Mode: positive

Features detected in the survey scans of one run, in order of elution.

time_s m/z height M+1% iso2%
450 182.975 1.8e1 - -
451 165.127 4.3e1 - -
452 141.963 5.7e1 - -
452 156.967 2.0e1 - -
453 169.978 1.9e1 - -
453 159.115 1.7e1 - -
454 366.145 5.1e1 - -
454 714.394 3.8e1 - -
454 715.407 2.5e1 - -
454 139.991 1.4e1 - -
454 354.239 3.2e1 - -
454 267.065 1.7e1 - -
454 612.301 1.2e1 - -
455 385.170 4.4e1 - -
455 307.088 4.9e1 - -
455 266.065 4.8e1 - -
455 149.134 3.7e1 - -
455 100.505 1.8e1 - -
455 351.149 1.0e1 - -
456 177.129 1.9e1 - -
458 141.959 4.9e1 - -
458 111.986 2.9e1 - -
460 137.133 2.9e1 - -
460 273.077 2.8e1 - -
460 135.118 1.9e1 - -
460 237.143 4.2e1 - -
460 239.073 2.1e1 - -
460 277.093 1.1e1 - -
461 180.147 5.3e1 - -
461 119.088 3.0e1 - -
461 105.069 1.6e1 - -
461 271.088 5.8e1 - -
461 504.190 1.1e1 - -
462 162.138 2.8e1 - -
463 112.966 1.5e1 - -
463 270.092 1.6e1 - -
464 159.960 1.6e1 - -
465 137.127 1.9e1 - -
466 241.885 2.2e1 - -
466 149.947 1.2e1 - -
467 141.960 6.0e1 - -
468 111.981 2.4e1 - -
468 236.931 1.1e1 - -
468 186.961 6.2e1 - -
468 110.018 2.9e1 - -
468 115.968 2.4e1 - -
469 158.002 1.5e1 - -
471 169.976 2.2e1 - -
471 156.960 1.1e1 - -
472 114.965 1.4e1 - -
472 680.269 1.4e1 - -
473 257.221 2.6e1 - -
473 186.955 5.4e1 - -
473 487.238 1.2e1 - -
474 186.959 6.8e1 - -
474 257.226 2.5e1 - -
474 682.273 1.5e1 - -
475 638.238 5.9e1 - -
475 241.887 2.0e1 - -
475 171.999 1.6e1 - -
475 551.309 1.5e1 - -
476 117.933 1.1e1 - -
477 112.966 1.6e1 - -
477 505.288 1.2e1 - -
477 550.307 4.8e1 - -
477 568.315 2.9e1 - -
478 111.983 3.4e1 - -
478 258.884 1.8e1 - -
478 547.290 1.4e1 - -
478 117.959 1.3e1 - -
479 186.955 6.0e1 - -
479 301.255 3.3e1 - -
479 636.218 1.4e1 - -
480 114.970 1.4e1 - -
480 567.319 4.8e1 - -
480 531.295 2.3e1 - -
482 111.520 1.7e1 - -
482 159.967 1.7e1 - -
482 140.965 1.0e1 - -
483 171.987 1.6e1 - -
483 141.000 1.0e1 - -
483 112.517 1.1e1 - -
483 127.961 1.0e1 - -
484 154.989 1.9e1 - -
485 186.959 6.2e1 - -
485 241.884 2.3e1 - -
485 112.961 1.9e1 - -
485 301.250 1.3e1 - -
486 156.962 1.1e1 - -
488 110.017 3.3e1 - -
488 145.930 1.9e1 - -
489 149.021 1.1e1 - -
489 258.888 1.7e1 - -
489 140.994 1.2e1 - -
491 139.986 2.5e1 - -
491 171.995 2.4e1 - -
492 149.953 1.5e1 - -
492 243.882 1.1e1 - -
493 184.980 1.8e1 - -
493 169.975 2.5e1 - -
493 154.988 1.6e1 - -
493 130.006 1.0e1 - -
494 158.003 1.2e1 - -
496 145.932 2.2e1 - -
497 171.993 1.8e1 - -
498 258.884 2.0e1 - -
498 114.969 1.6e1 - -
498 115.966 2.5e1 - -
499 139.990 2.5e1 - -
500 140.996 1.2e1 - -
501 111.520 1.8e1 - -
502 128.951 7.1e1 - -
502 141.957 5.4e1 - -
502 154.993 2.5e1 - -
502 149.953 1.1e1 - -
504 141.961 6.7e1 - -
504 159.971 1.7e1 - -
505 100.508 3.2e1 - -
506 186.957 6.5e1 - -
506 139.989 2.4e1 - -
506 145.933 2.0e1 - -
508 265.108 2.7e1 - -
510 467.288 1.1e1 - -
511 182.977 2.3e1 - -
511 169.981 2.3e1 - -
512 171.991 1.8e1 - -
513 241.884 2.3e1 - -
513 130.010 1.1e1 - -
514 115.966 3.0e1 - -
514 154.985 1.9e1 - -
515 265.107 3.2e1 - -
517 143.960 2.2e1 - -
517 114.971 2.0e1 - -
517 140.994 1.3e1 - -
518 156.985 1.5e1 - -
519 130.965 6.7e1 - -
520 117.960 1.7e1 - -
521 159.964 1.7e1 - -
521 145.929 1.3e1 - -
521 111.984 3.1e1 - -
522 130.967 7.1e1 - -
522 141.959 6.0e1 - -
522 112.955 1.8e1 - -
523 111.518 1.6e1 - -
523 139.990 2.3e1 - -
524 126.964 1.3e1 - -
525 143.954 1.7e1 - -
526 158.000 1.3e1 - -
526 149.951 1.0e1 - -
527 115.964 2.9e1 - -
529 143.963 1.9e1 - -
529 128.952 7.1e1 - -
530 145.929 1.6e1 - -
530 140.996 1.3e1 - -
530 126.959 1.0e1 - -
532 111.985 3.4e1 - -
532 111.521 2.0e1 - -
532 159.965 1.9e1 - -
532 258.890 1.7e1 - -
534 112.016 5.9e1 - -
534 143.963 1.8e1 - -
535 171.992 1.6e1 - -
535 114.971 1.5e1 - -
536 113.016 1.9e1 - -
536 145.955 1.1e1 - -
536 172.977 1.1e1 - -
537 258.890 1.6e1 - -
537 154.988 2.2e1 - -
538 149.950 1.2e1 - -
538 115.967 2.8e1 - -
538 111.980 2.5e1 - -
540 139.988 2.6e1 - -
540 100.508 3.2e1 - -
540 145.933 2.2e1 - -
540 474.247 1.3e1 - -
541 141.961 6.5e1 - -
541 143.960 2.3e1 - -
541 112.517 1.2e1 - -
541 433.249 3.6e1 - -
541 139.983 2.4e1 - -
541 140.992 1.2e1 - -
542 466.222 3.8e1 - -
543 111.985 2.4e1 - -
543 101.073 1.7e1 - -
543 486.100 2.5e1 - -
543 169.977 2.3e1 - -
543 281.105 2.2e1 - -
544 790.374 1.9e1 - -
544 112.962 1.7e1 - -
544 267.123 4.3e1 - -
544 110.018 4.2e1 - -
544 433.238 3.4e1 - -
544 100.510 2.3e1 - -
544 182.982 1.8e1 - -
545 113.966 6.7e1 - -
545 489.100 1.2e1 26 -
545 449.249 1.0e1 - -
545 124.958 1.0e1 - -
545 410.162 5.1e1 - -
545 157.999 1.1e1 - -
546 258.885 1.7e1 - -
546 126.957 1.0e1 - -
547 111.983 3.5e1 - -
547 467.234 1.9e1 - -
547 159.966 1.7e1 - -
547 105.070 6.5e1 - -
547 419.229 6.0e1 - -
548 486.088 2.5e1 - -
549 169.976 2.2e1 - -
549 112.955 1.5e1 - -
550 410.166 5.2e1 - -
550 121.064 3.6e1 - -
551 186.958 6.5e1 - -
551 267.123 3.2e1 - -
551 795.321 1.3e1 - -
552 115.963 2.7e1 - -
552 121.067 3.3e1 15 -
552 281.099 2.3e1 - -
552 156.973 1.6e1 - -
552 258.891 1.5e1 - -
553 467.250 1.3e1 - -
553 145.941 1.3e1 - -
553 110.020 2.8e1 - -
553 171.990 1.3e1 - -
554 114.973 1.9e1 - -
554 389.189 2.4e1 - -
554 169.977 2.1e1 - -
554 158.001 1.3e1 - -
557 112.016 6.8e1 - -
557 147.968 1.2e1 - -
558 143.960 2.1e1 - -
559 171.992 1.5e1 - -
560 130.966 6.6e1 - -
560 139.985 2.6e1 - -
561 182.980 2.2e1 - -
563 101.070 1.3e1 - -
563 111.980 2.3e1 - -
564 158.002 1.3e1 - -
565 149.956 1.3e1 - -
565 130.966 6.3e1 - -
565 258.892 1.7e1 - -
566 100.008 1.1e1 - -
567 184.986 2.7e1 - -
567 100.509 2.9e1 - -
567 100.013 1.1e1 - -
568 142.966 1.6e1 - -
569 111.983 3.4e1 - -
569 157.999 1.4e1 - -
570 112.015 6.5e1 - -
570 112.514 1.3e1 - -
571 143.959 2.1e1 - -
572 114.972 1.5e1 - -
574 186.958 5.5e1 - -
574 111.519 2.3e1 - -
575 184.983 2.9e1 - -
576 112.962 2.0e1 - -
576 145.929 1.5e1 - -
576 145.959 1.1e1 - -
576 303.893 1.0e1 - -
577 139.989 3.7e1 - -
577 112.518 1.5e1 - -
579 159.965 2.0e1 - -
580 169.977 1.6e1 - -
581 100.507 2.9e1 - -
581 241.884 2.7e1 - -
582 126.958 1.6e1 - -
582 128.952 6.8e1 - -
582 145.956 1.1e1 - -
585 140.996 1.6e1 - -
585 114.973 1.4e1 - -
586 186.955 5.4e1 - -
586 110.017 3.8e1 - -
586 130.966 5.1e1 - -
586 137.988 1.0e1 - -
587 156.966 1.3e1 - -
587 149.950 1.1e1 - -
587 183.078 1.8e1 - -
587 126.963 1.0e1 - -
588 100.509 3.7e1 - -
590 169.982 1.7e1 - -
590 111.516 1.5e1 - -
590 159.961 2.1e1 - -
591 154.988 2.3e1 - -
591 112.960 2.1e1 - -
591 115.964 2.7e1 - -
591 258.887 1.7e1 - -
592 184.984 2.7e1 - -
592 186.958 6.6e1 - -
594 100.507 3.2e1 - -
594 159.968 1.3e1 - -
595 112.518 1.4e1 - -
595 144.985 1.0e1 - -
596 415.207 2.4e1 - -
596 137.988 1.1e1 - -
596 143.963 2.8e1 - -
596 145.931 1.4e1 - -
596 113.013 1.4e1 - -
597 111.983 3.4e1 - -
597 141.958 5.9e1 - -
598 446.253 2.3e1 - -
599 117.962 1.1e1 - -
600 110.016 3.9e1 - -
601 446.257 1.7e1 - -
601 159.964 1.5e1 - -
601 111.984 2.3e1 - -
601 114.969 1.7e1 - -
601 183.076 1.2e1 - -
602 169.980 2.1e1 - -
602 143.957 2.0e1 - -
603 184.982 2.5e1 - -
604 112.518 1.4e1 - -
605 415.211 2.8e1 - -
605 112.958 2.2e1 - -
605 113.018 1.7e1 - -
607 139.989 3.7e1 - -
607 172.974 1.2e1 - -
608 139.985 4.0e1 - -
608 130.967 6.7e1 - -
608 159.964 1.6e1 - -
609 241.885 2.8e1 - -
609 353.268 2.3e1 27 -
609 186.956 5.2e1 - -
610 128.952 5.9e1 - -
610 694.396 1.0e1 - -
610 730.277 1.2e1 - -
611 143.963 2.8e1 - -
611 169.975 1.6e1 - -
612 111.519 2.5e1 - -
612 101.072 1.4e1 - -
614 184.981 2.7e1 - -
614 112.516 1.6e1 - -
615 113.964 6.8e1 - -
615 142.965 1.3e1 - -
616 114.969 1.2e1 - -
616 699.356 3.3e1 - -
617 186.960 5.6e1 - -
619 141.960 6.0e1 - -
619 139.991 3.4e1 - -
619 171.990 1.4e1 - -
620 112.515 1.3e1 - -
620 112.967 1.5e1 - -
621 337.228 2.4e1 - -
621 114.073 1.1e1 - -
621 153.984 1.0e1 - -
621 115.968 2.7e1 - -
621 159.966 1.9e1 - -
623 139.986 3.7e1 - -
623 111.983 3.2e1 - -
623 157.998 1.3e1 - -
624 184.980 2.5e1 - -
624 182.974 2.3e1 - -
624 140.998 1.2e1 - -
624 113.014 1.8e1 - -
625 520.278 2.0e1 - -
626 139.990 3.6e1 - -
626 731.284 1.3e1 - -
627 699.359 3.9e1 - -
627 112.966 1.3e1 - -
627 114.966 1.2e1 - -
627 169.977 2.1e1 - -
628 354.267 1.5e1 - -
629 695.395 1.1e1 - -
629 243.889 1.4e1 - -
630 699.348 4.4e1 - -
630 117.959 1.2e1 - -
631 353.271 5.6e1 - -
631 115.964 2.7e1 - -
631 158.000 1.1e1 - -
632 520.294 2.9e1 - -
632 165.982 1.1e1 - -
632 117.945 1.1e1 - -
632 186.959 5.2e1 - -
632 100.012 1.3e1 - -
632 731.284 1.1e1 - -
633 476.278 6.5e1 30 -
633 140.997 2.5e1 - -
633 354.273 1.7e1 - -
633 113.019 1.6e1 - -
634 519.334 4.8e1 - -
634 243.883 1.1e1 - -
635 143.958 3.8e1 - -
635 258.885 1.6e1 - -
635 171.993 1.2e1 - -
636 113.014 1.4e1 - -
636 184.981 2.6e1 - -
637 141.960 6.1e1 - -
637 117.958 1.2e1 - -
637 492.266 1.3e1 - -
638 476.271 5.0e1 - -
638 114.968 1.1e1 - -
639 128.952 5.5e1 - -
639 699.368 3.3e1 - -
639 182.979 2.6e1 - -
640 186.955 5.3e1 - -
640 112.959 1.6e1 - -
640 142.992 1.2e1 - -
641 353.265 3.0e1 - -
642 165.983 1.5e1 - -
643 111.985 1.5e1 - -
644 143.957 3.0e1 - -
